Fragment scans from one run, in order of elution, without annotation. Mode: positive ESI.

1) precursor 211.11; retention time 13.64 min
155.0034 100
193.1013 52
99.0000 28
151.1422 8
123.1614 6
175.1729 6
109.1049 6
194.0729 4
127.1457 3
141.1165 3
137.1284 3

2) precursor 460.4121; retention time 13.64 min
460.4132 100
140.1436 25
348.2874 23
321.2768 13
347.2927 5
209.1509 2
404.2065 2
442.3672 1
121.0651 1
97.0645 1
348.1493 1
235.1642 1
99.0447 1
330.2375 1

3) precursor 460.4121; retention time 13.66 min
443.2696 100
348.3608 74
442.2549 29
321.2705 27
404.3199 11
425.3192 10
407.3668 10
140.1104 9
349.2376 9
415.2480 8
451.7319 7
347.1837 5
444.2955 5
301.0009 4
414.3218 4
227.2590 4
405.2352 4
400.2618 3
403.3745 3
401.3497 3
387.3904 3
397.4110 3

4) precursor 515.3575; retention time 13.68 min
403.2556 100
321.2691 30
277.2726 16
133.0671 9
177.1187 7
315.1704 7
471.3952 6
209.1035 6
427.3258 5
279.2052 4
303.2696 4
221.1333 3
359.2672 3
233.1734 3
211.1167 3
297.1966 3
235.1434 3
497.4757 2
165.1673 2

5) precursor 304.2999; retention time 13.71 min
212.2582 100
287.2497 23
286.2193 22
91.1263 21
248.1611 6
246.2722 3
244.2500 3
260.1921 2
152.1926 2
192.2383 2

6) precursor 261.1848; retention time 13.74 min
191.1242 100
243.2106 30
177.1252 11
187.1854 6
149.1111 6
201.1668 5
205.1547 5
203.2118 4
135.1699 3
163.0956 3
107.0981 3
217.2459 2
215.1870 2

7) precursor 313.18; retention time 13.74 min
191.1071 100
163.1121 16
284.2955 13
313.1818 8
149.0600 6
285.2988 5
135.0808 5
163.0754 3

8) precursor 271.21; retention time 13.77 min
253.2482 100
165.0989 79
215.1655 43
209.1492 34
177.1956 30
89.0835 27
243.1956 25
133.0939 22
147.0945 21
161.1301 16
183.1129 15
227.2365 13
229.2039 11
163.1953 11
225.1804 10
187.1522 9
197.1289 9
211.1510 7
173.2206 6
201.1577 6
213.2251 5
235.2965 5

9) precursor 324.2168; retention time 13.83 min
279.1808 100
307.2986 55
306.3000 33
288.3274 10
289.3260 6
268.2463 5
123.1220 3
265.2632 3
264.1740 2

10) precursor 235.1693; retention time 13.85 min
235.1696 100
165.0913 19
151.0757 15
179.1070 8
217.1593 7
161.0964 4
147.0807 4
137.0601 3
135.0807 3
175.1121 3
95.0855 3
193.1227 2
149.0963 2
97.1011 2
207.1746 2
123.0443 1
177.1279 1
189.1276 1
133.0652 1
109.1014 1
113.0598 1
189.1642 1

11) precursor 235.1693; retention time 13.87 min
217.1309 100
165.0727 77
151.1025 46
179.1320 43
97.1238 24
137.1541 19
207.1791 19
193.1213 16
83.1139 14
161.1264 13
135.1559 13
189.2390 12
177.1796 11
123.1024 10
175.1107 9
147.1621 7
149.1343 5
167.0699 4
133.1400 4
150.1736 3
125.1396 3
121.1373 3

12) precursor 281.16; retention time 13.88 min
263.2451 100
207.0777 58
245.1986 31
206.1179 28
205.1162 19
223.1879 18
151.0806 13
149.1122 9
150.0279 8
235.2809 8
225.2581 6
137.1559 6
175.2101 4
221.2492 4
264.3250 4
239.2613 4
193.1681 4
163.1775 4
211.2149 4
179.2021 3
253.2795 3
197.2364 3

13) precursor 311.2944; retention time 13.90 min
293.2544 100
151.1280 100
275.2643 92
255.1545 60
109.1181 52
165.1755 44
123.1486 42
137.1147 29
191.1739 26
95.1040 25
179.1952 24
233.2257 23
127.1171 16
149.1502 15
125.1116 14
205.2119 12
177.1715 12
249.2663 11
251.1950 11
97.1184 10
219.2303 9
81.1040 8

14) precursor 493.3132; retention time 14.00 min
475.3378 100
476.3295 59
484.7362 37
433.3732 30
380.3539 29
392.3694 26
375.2047 24
406.3586 21
435.5176 18
405.2997 15
457.4483 14
415.2517 13
379.3216 12
434.8004 12
391.4086 10
447.6553 8
381.3895 7
417.4069 6
349.2832 6
393.3844 6
321.3018 6
209.2109 6

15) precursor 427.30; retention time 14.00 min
121.0649 100
165.0913 71
133.0861 57
233.1903 47
277.2165 37
147.0806 19
209.1174 18
315.1805 16
177.1122 8
313.1766 5
93.0697 4
227.1273 4
271.1543 4
149.0963 3
119.0493 3
340.1637 3
149.0600 2

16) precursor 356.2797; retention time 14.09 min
227.1212 100
339.2810 63
338.3979 14
268.1900 8
320.2931 6
300.3042 2

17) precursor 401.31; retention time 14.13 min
384.2772 100
301.1886 27
383.3495 15
300.2848 11
299.2695 6
199.1339 3
365.3849 2
201.1728 2
200.0855 2

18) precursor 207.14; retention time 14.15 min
189.2189 100
137.1667 91
151.0977 79
101.1157 45
149.1563 44
161.1775 20
179.1653 14
121.1075 11
190.1480 5
192.1621 5
107.0842 4
124.0014 3
115.1175 3
175.0975 3

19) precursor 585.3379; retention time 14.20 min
371.2137 100
216.0967 53
538.3796 11
453.3263 6
298.1778 6
331.2374 4
568.3973 4
567.4006 3
416.2807 3
159.1061 3
324.2773 2
397.2742 2

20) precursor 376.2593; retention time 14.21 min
358.2756 100
359.2196 54
293.2273 51
291.1731 38
302.2970 24
292.2519 20
274.2577 20
275.2434 16
341.3302 15
318.2393 10
259.2536 10
260.2127 10
317.3181 9
357.2906 9
331.3127 8
319.2886 7
330.3240 7
157.1162 7
99.1278 7
320.2596 6
209.1938 5
290.3283 5

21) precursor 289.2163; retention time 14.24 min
289.2162 100
271.2060 39
229.1954 14
205.1218 11
135.0807 11
243.2113 10
149.0599 9
215.1431 9
109.1013 8
217.1594 7
233.1541 7
187.1121 7
215.1801 7
253.1956 6
106.0862 6
167.1434 5
163.1119 5
165.1277 5
121.1011 5
173.1325 5
231.1750 5
149.0964 5

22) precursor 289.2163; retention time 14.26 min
271.1784 100
229.1862 18
243.2360 13
253.2034 12
233.0863 11
261.1867 8
215.1676 8
149.1312 7
205.2138 7
167.1145 6
219.1571 5
217.1988 5
135.0879 5
227.2805 5
189.1101 4
201.2190 4
191.2237 4
231.1542 4
163.0922 3
177.2292 3
203.2464 3
211.2101 3

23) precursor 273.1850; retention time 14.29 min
273.1856 100
255.1749 17
217.1593 4
255.2117 1
163.1121 1
217.1223 1
199.1483 1
175.1122 1

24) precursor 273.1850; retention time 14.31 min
255.1979 100
217.1564 46
167.1549 12
245.1845 6
149.1524 5
199.2545 4
203.1379 4
213.1866 4
173.1948 4
229.2298 3
189.2375 3
135.1730 3
177.1768 3
215.1827 3
163.1519 2
191.1504 2
256.3073 2

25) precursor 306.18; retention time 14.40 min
288.2325 100
184.1631 58
289.2493 55
250.2383 29
166.1495 28
123.1124 28
183.1797 27
271.2108 24
180.0369 18
222.1811 17
223.2673 17
165.1662 17
249.3121 8
243.1981 6
206.2058 5
264.3218 5
190.1567 5
150.0989 5
262.1441 4
176.1690 4
151.1406 4
245.2664 4

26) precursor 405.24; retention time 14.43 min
303.1823 100
375.2523 57
170.1417 34
291.1947 9
169.1338 8
321.1927 8

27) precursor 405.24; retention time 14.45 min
303.2191 100
375.2940 81
170.1775 13
387.3297 5
169.1607 4

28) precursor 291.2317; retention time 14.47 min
273.2400 100
151.0979 15
245.2072 13
255.2357 12
147.1170 4
133.0728 4
167.1013 3
89.0927 2
235.2132 2
149.0960 2

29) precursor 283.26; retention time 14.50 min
265.2473 100
247.2493 54
151.1386 23
137.1299 14
227.0168 14
165.2138 8
99.1304 7
239.2189 7
237.1324 7
163.1505 7
223.2389 6
181.1671 4
125.0741 4
266.2214 4
149.1369 4
195.2303 4
97.1307 4
199.1975 4
169.1161 3
209.0567 3
119.1447 3
139.1444 3

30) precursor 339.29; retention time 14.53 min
321.2934 100
283.1378 23
217.1147 20
303.2616 12
151.1884 9
293.2793 7
275.3357 6
322.1300 4
285.2654 4
123.1575 4
109.0767 3
149.1230 3
193.1907 3
197.2305 3
265.2770 3
279.3182 2
179.1979 2
181.0817 2

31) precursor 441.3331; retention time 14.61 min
315.1664 100
423.2451 17
334.7851 14
432.7685 6
381.3170 5
291.2841 5
391.7830 4
424.3525 3
367.2992 3
133.0848 3
311.1127 3
216.1174 3
309.2412 2
383.2908 2
395.3712 2
209.1653 2

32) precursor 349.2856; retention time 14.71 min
331.2486 100
291.3320 12
149.1444 11
191.1890 9
313.3253 9
151.0963 9
293.2367 8
177.1406 7
119.0198 7
109.1491 7
95.1115 6
303.3243 6
332.2858 6
207.2519 5
133.1203 5
189.1512 5
125.0634 4
235.2733 4
97.0774 4
321.3792 4
179.2246 4
211.2184 4

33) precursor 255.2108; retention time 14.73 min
237.1928 100
199.2046 93
195.1833 59
219.2299 35
145.1437 21
185.1773 21
213.1929 20
171.2218 20
227.1927 16
131.0893 13
157.1596 10
123.1542 8
209.2111 8
149.1289 6
181.1710 6
141.1357 5
223.2104 4
119.1041 4
177.1899 4
135.1661 4
143.0985 4
133.1206 3

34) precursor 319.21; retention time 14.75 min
263.1194 100
301.2523 60
197.1343 25
207.0955 25
149.0529 10
151.1446 10
179.1537 6
217.0744 6
273.1761 5
137.1239 5
302.2137 4
261.2814 4
235.1870 3
283.2682 3
135.1609 3
193.2154 3
219.2555 3
191.2328 3
123.0818 2
291.2657 2
165.1584 2
245.1608 2

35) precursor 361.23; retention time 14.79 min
343.2148 100
261.2007 74
203.2097 15
325.3647 13
305.2454 11
149.1300 10
315.2483 10
123.1477 10
269.2465 8
303.3097 8
331.3551 8
287.1068 8
344.2228 7
191.1786 7
243.2480 7
249.1375 7
263.2892 6
239.2502 6
137.1158 6
333.3055 6
221.1550 6
175.1876 6

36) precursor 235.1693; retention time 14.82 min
235.1698 100
165.0914 20
151.0758 15
217.1593 8
179.1072 8
147.0807 4
161.0966 3
135.0808 3
175.1123 3
95.0855 3
137.0600 2
193.1229 2
149.0965 2
133.0651 1
97.1011 1
123.0444 1
177.1277 1
189.1280 1
207.1750 1
163.1120 1
123.0804 1
113.0963 1

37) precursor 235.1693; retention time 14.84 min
217.1497 100
165.1117 76
151.0821 49
179.1314 42
97.1201 24
193.1686 15
207.1404 14
161.0608 13
137.0083 12
111.1148 11
175.1206 9
177.1927 8
189.2448 7
113.1385 6
149.1367 6
135.0550 6
147.0846 5
167.1434 4
71.0667 3
133.1436 3
163.1946 3
139.1437 2

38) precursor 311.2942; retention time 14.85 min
151.1449 100
293.2336 87
275.2580 82
109.0922 48
165.1814 42
123.0908 33
95.1125 25
137.0956 23
233.2297 22
179.1495 21
255.1282 16
205.2034 16
127.1089 15
125.1217 13
97.1124 12
193.1732 11
149.1967 11
177.1736 11
219.1777 10
251.2413 9
267.2234 8
167.2017 7

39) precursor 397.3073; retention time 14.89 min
271.1277 100
379.2624 41
275.1090 10
351.2370 8
361.3115 6
355.2311 5
309.2610 4
291.2387 4
337.3946 4
341.2881 3
267.2133 3
323.1774 3
149.0790 3
380.3604 3
253.3067 2
295.2442 2
297.2293 2

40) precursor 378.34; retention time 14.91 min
360.3166 100
361.2876 76
304.2293 43
346.4275 24
342.2997 18
115.1418 17
123.1588 16
308.2613 16
113.1289 15
350.3770 13
333.2690 13
111.1392 12
302.3414 10
227.2302 10
332.3789 10
195.2256 9
101.0995 9
248.2000 9
257.2234 9
144.9688 8
157.1798 8
319.1414 7

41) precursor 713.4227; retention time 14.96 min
499.3064 100
216.0610 81
298.1516 54
581.4285 36
416.2558 13
613.2509 6
159.0286 6
500.3353 5
538.3206 4
582.3834 4
459.3243 3
525.4093 3
242.0995 3
367.3223 2
655.4769 2
217.1429 2

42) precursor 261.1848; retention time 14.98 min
243.2189 100
191.1542 66
177.1513 33
205.2132 31
163.1892 26
149.1753 25
107.1191 18
203.1933 16
233.2035 16
201.1406 10
217.1947 10
139.1606 10
215.2670 9
187.2353 8
165.1793 7
219.1537 6
244.1717 4
189.2351 4
173.1137 4
123.1525 3
225.2269 2
159.1296 2

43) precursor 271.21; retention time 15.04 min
253.2508 100
215.2088 38
243.2114 25
165.1219 22
211.2395 10
213.2582 10
227.2387 9
177.1726 7
133.1059 7
225.1885 7
173.2125 6
197.1589 6
187.1698 6
161.0988 6
137.1804 4
201.1402 4
209.2260 4
135.1252 4
131.0657 3
121.1526 3
175.1977 3
155.1262 3

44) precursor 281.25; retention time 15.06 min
263.2487 100
245.2514 37
207.1989 31
223.2347 24
205.2365 14
225.2019 12
206.1599 10
235.2339 8
151.1557 8
149.0964 8
165.0988 7
211.2277 6
239.2533 6
155.1507 5
197.2391 5
264.2905 5
163.1947 5
109.1324 5
167.2102 4
125.1309 4
135.1602 4
113.0884 3

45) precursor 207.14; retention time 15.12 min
189.2231 100
151.1615 71
137.1531 62
149.1308 35
179.1571 33
109.1207 32
135.1244 18
163.2035 14
147.1338 11
57.0832 10
113.0672 9
133.0074 7
83.0922 6
119.0620 6
71.0719 4
97.1343 3
73.0390 3
111.8895 3
145.1844 3

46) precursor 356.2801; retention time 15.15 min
227.1682 100
339.2530 80
338.2830 43
320.3105 41
268.2479 36
300.3021 10
288.3030 5
311.3690 4
310.3519 4
298.3136 3
301.2165 3
328.3987 3
286.2684 3
230.2924 3
228.1924 2
299.1823 2
293.3182 2
296.3307 2
255.2019 2
339.9772 2

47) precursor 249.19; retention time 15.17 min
231.2543 100
151.1881 23
109.0730 23
193.1709 22
179.1840 19
123.1200 17
163.1653 13
175.1369 13
149.1011 12
177.1791 10
135.1310 10
203.1919 9
191.2227 9
221.2350 6
205.2151 5
161.1418 5
207.1560 5
232.1946 3

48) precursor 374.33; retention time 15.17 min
255.2323 100
374.3263 20
239.2372 3

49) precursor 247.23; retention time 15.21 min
107.0343 100
229.1612 32
191.0858 29
89.0485 24
177.1757 20
149.1447 13
163.2103 11
124.0828 9
135.1494 8
189.2352 6
205.2276 5
219.2073 5
201.1875 4
123.0923 4
151.1662 4
125.1313 3
187.2206 3
83.0369 2
185.2378 2

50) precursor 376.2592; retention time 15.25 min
358.2643 100
359.2504 46
291.2007 46
292.2059 38
293.2785 35
274.1968 32
255.2983 26
275.2356 23
302.2293 21
260.2735 16
257.2437 15
259.2288 15
318.3369 14
341.2542 14
331.2384 9
317.3029 9
156.9897 8
320.2766 7
319.1573 7
299.2574 5
330.2351 5
348.3139 5

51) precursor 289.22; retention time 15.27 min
271.2086 100
233.1150 19
243.2503 16
205.2257 11
191.1284 8
165.1508 8
229.1902 8
261.2248 7
203.1606 7
219.1820 7
215.1345 7
253.2094 7
167.1292 7
149.0906 7
247.2140 5
177.0645 5
217.1429 5
231.2297 5
163.2037 5
179.1314 5
201.2122 4
193.2402 4

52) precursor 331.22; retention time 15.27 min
261.1463 100
303.2300 15
233.1514 11
149.0600 9
279.1568 4
135.0807 4
313.2157 4
249.1467 3
271.2050 3
219.1025 3
229.1592 2
312.3271 2
191.1793 2

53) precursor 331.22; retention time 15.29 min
261.1671 100
313.2618 61
275.1664 23
271.1370 18
149.0908 17
209.1621 14
191.1679 13
303.1679 12
247.1450 11
203.1986 10
205.1653 10
253.0918 10
285.3346 9
229.2831 9
257.1277 8
219.0670 8
233.1302 7
314.2942 7
273.2527 6
135.0748 6
289.3336 6
177.1160 6

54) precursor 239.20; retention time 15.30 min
239.2003 100
221.1905 36
123.1170 36
109.1012 34
193.1955 30
113.0598 30
137.1328 25
95.0854 22
137.0964 18
123.0807 15
155.1071 15
151.1120 15
165.1279 14
183.1383 14
203.1797 13
127.0753 10
151.1482 9
97.1012 9
163.1488 8
141.0911 8
179.1437 7
109.0648 6

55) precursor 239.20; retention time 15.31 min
221.1469 100
193.1887 52
165.1204 19
203.1795 15
137.1212 13
123.1531 11
155.1858 11
183.1287 10
109.1217 8
169.1664 6
141.0690 6
179.2132 5
111.1522 4
181.2092 3
149.1310 3
163.2090 3
95.1205 3
133.1709 2
177.1291 2

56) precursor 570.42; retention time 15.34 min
553.4451 100
562.0505 18
552.4616 14
227.1916 12
255.2126 8
509.2040 7
554.1338 5
184.0463 4
510.3038 4
371.2255 4
535.3169 3
540.1076 2

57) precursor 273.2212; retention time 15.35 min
273.2216 100
147.1171 16
255.2110 13
217.1591 7
159.1170 6
167.1432 5
199.1484 4
127.1119 3
109.1012 3
245.2269 3
215.1798 2
163.1120 2
149.1327 2
145.1015 2
229.1954 2
191.1434 2
173.1327 2
133.1013 1
119.0856 1
213.1646 1
121.1012 1
231.2109 1

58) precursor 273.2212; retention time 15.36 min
255.2079 100
147.1285 48
167.1568 36
217.1630 20
159.1221 15
245.2431 15
173.1302 9
199.1494 9
229.2175 6
215.1868 5
191.1725 5
109.0945 5
149.1196 5
213.1550 5
163.1171 4
231.2168 4
227.1800 4
145.1133 4
177.1396 3
185.1316 3
189.1548 3
187.1586 2

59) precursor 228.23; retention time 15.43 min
211.2051 100
193.1720 79
210.2206 44
175.2035 40
166.2162 13
172.2190 13
170.2106 8
196.1862 7
169.1747 4
153.0167 4
135.0525 3
174.1705 3
184.2013 3
140.1493 3
60.0289 3
149.1072 2
186.1453 2

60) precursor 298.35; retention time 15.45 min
280.2545 100
281.2091 56
270.2774 46
263.3036 24
154.1465 11
200.1582 8
262.2867 6
245.2092 5
242.2957 4
252.2330 4
152.1792 3
127.1667 3
235.2693 3
256.2533 3

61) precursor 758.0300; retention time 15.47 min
657.8047 100
740.6814 57
741.5710 34
658.6578 29
739.5591 27
227.2527 22
723.6524 18
714.2374 18
646.4836 16
503.1846 15
728.7222 14
340.0189 13
513.7275 13
429.0930 13
747.2435 13
700.4324 12
722.8185 11
502.1700 11
720.8747 11
669.5375 10
680.5844 10
737.8920 9

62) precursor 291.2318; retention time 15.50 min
273.2267 100
255.2359 15
245.2236 12
147.1356 10
167.1396 3
195.2117 2

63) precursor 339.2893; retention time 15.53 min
321.3195 100
283.1560 15
303.2947 11
151.1221 8
293.3234 8
275.2769 5
285.3508 3
109.1339 3
197.2497 3
165.1634 3
123.1372 3
149.0806 3
217.1060 3

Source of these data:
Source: Homo sapiens
Mass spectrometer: LTQ Orbitrap Velos
Preparation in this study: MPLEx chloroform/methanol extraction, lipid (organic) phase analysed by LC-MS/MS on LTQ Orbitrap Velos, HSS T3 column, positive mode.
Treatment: mock infection
Time: 36 h
Method: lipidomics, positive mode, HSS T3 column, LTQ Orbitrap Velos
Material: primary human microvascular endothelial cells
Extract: MPLEx chloroform phase (lipids)
Project: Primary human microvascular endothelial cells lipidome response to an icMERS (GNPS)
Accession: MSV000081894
